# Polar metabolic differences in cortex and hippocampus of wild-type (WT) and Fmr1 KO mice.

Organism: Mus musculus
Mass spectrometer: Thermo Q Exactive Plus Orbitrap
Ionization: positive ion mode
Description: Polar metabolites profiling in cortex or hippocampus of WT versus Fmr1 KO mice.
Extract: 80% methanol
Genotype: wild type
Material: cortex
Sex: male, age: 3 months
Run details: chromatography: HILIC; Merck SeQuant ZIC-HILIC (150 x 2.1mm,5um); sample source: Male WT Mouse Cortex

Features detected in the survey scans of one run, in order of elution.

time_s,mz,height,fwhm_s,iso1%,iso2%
6,172.112,4.8e5,6,-,-
6,183.186,4.4e5,6,-,-
6,156.158,4.1e5,6,-,-
6,278.038,4.1e5,6,-,-
6,114.128,3.9e5,6,-,-
6,243.185,2.6e5,6,-,-
6,115.087,2.5e5,6,-,-
6,423.130,2.2e5,9,-,-
6,131.064,2.2e5,6,-,-
6,99.092,2.1e5,6,-,-
6,411.094,2.0e5,7,-,-
6,85.077,1.9e5,6,-,-
6,200.143,1.8e5,6,-,-
6,198.128,1.8e5,6,-,-
6,290.074,1.8e5,6,-,-
6,143.118,1.7e5,19,-,-
6,280.096,1.7e5,18,-,-
6,87.092,1.6e5,6,-,-
6,73.077,1.6e5,13,-,-
6,101.108,1.5e5,6,-,-
6,129.048,1.5e5,6,-,-
6,153.139,1.5e5,7,-,-
6,444.404,1.4e5,6,-,-
6,352.182,1.3e5,6,-,-
6,159.075,1.2e5,7,-,-
6,183.095,1.2e5,7,-,-
6,381.120,1.2e5,20,-,-
6,141.139,1.1e5,9,-,-
6,182.190,9.9e4,10,-,-
6,128.144,8.0e4,10,-,-
6,173.074,7.4e4,9,-,-
6,470.420,7.0e4,18,-,-
6,197.165,6.7e4,10,-,-
6,137.107,6.0e4,41,-,-
6,153.066,3.6e4,74,-,-
9,170.093,1.9e4,10,-,-
10,230.248,2.7e4,12,-,-
12,171.157,4.9e4,10,-,-
15,105.954,3.4e5,6,-,-
15,224.914,2.4e5,6,-,-
15,226.913,2.0e5,9,-,-
15,145.985,2.0e5,6,-,-
15,181.060,2.4e4,12,-,-
16,435.167,3.8e5,7,-,-
16,437.165,1.4e5,7,-,-
16,410.275,1.0e5,7,-,-
16,198.080,9.8e4,10,-,-
16,463.198,9.8e4,20,-,-
16,530.529,9.0e4,13,-,-
16,425.128,9.0e4,16,-,-
16,250.093,7.8e4,12,-,-
16,203.121,5.9e4,15,-,-
16,222.149,4.2e4,66,-,-
16,284.331,3.9e4,13,-,-
16,155.070,3.0e4,20,-,-
16,121.065,2.9e4,19,-,-
16,208.133,2.6e4,12,-,-
16,198.149,2.5e4,13,-,-
18,163.087,4.0e4,69,-,-
18,201.112,3.1e4,34,-,-
18,120.091,2.8e4,26,-,-
18,125.096,2.5e4,19,-,-
18,117.066,2.2e4,18,-,-
19,214.159,3.6e4,42,-,-
19,192.102,1.9e4,12,-,-
21,150.058,3.0e4,16,-,-
21,187.144,2.4e4,13,-,-
21,121.101,2.3e4,12,-,-
23,342.202,2.4e4,9,-,-
23,226.216,2.1e4,6,-,-
26,143.040,2.5e4,16,-,-
28,436.170,4.7e4,28,-,-
28,240.232,4.4e4,25,-,-
28,172.076,4.1e4,18,-,-
28,93.070,2.7e4,51,-,-
28,371.081,2.7e4,9,-,-
28,90.018,2.5e4,12,-,-
29,203.107,3.1e4,23,-,-
31,214.216,3.0e4,7,-,-
31,105.045,2.8e4,7,-,-
31,173.081,2.8e4,16,-,-
31,170.060,2.7e4,12,-,-
31,142.159,2.6e4,18,-,-
31,216.123,2.5e4,15,-,-
31,141.066,2.3e4,13,-,-
32,124.112,2.3e4,23,-,-
34,103.956,5.8e5,7,-,-
34,92.037,4.4e5,16,-,-
34,73.077,1.7e5,15,-,-
34,236.028,1.6e5,10,-,-
34,274.097,1.5e5,13,-,-
34,121.966,1.4e5,20,-,-
34,127.123,1.3e5,15,-,-
34,292.073,6.9e4,22,-,-
34,276.096,5.6e4,18,-,-
34,204.051,4.7e4,31,-,-
34,88.113,4.6e4,57,-,-
34,118.091,4.2e4,26,-,-
34,317.115,3.9e4,23,-,-
34,124.039,3.9e4,70,-,-
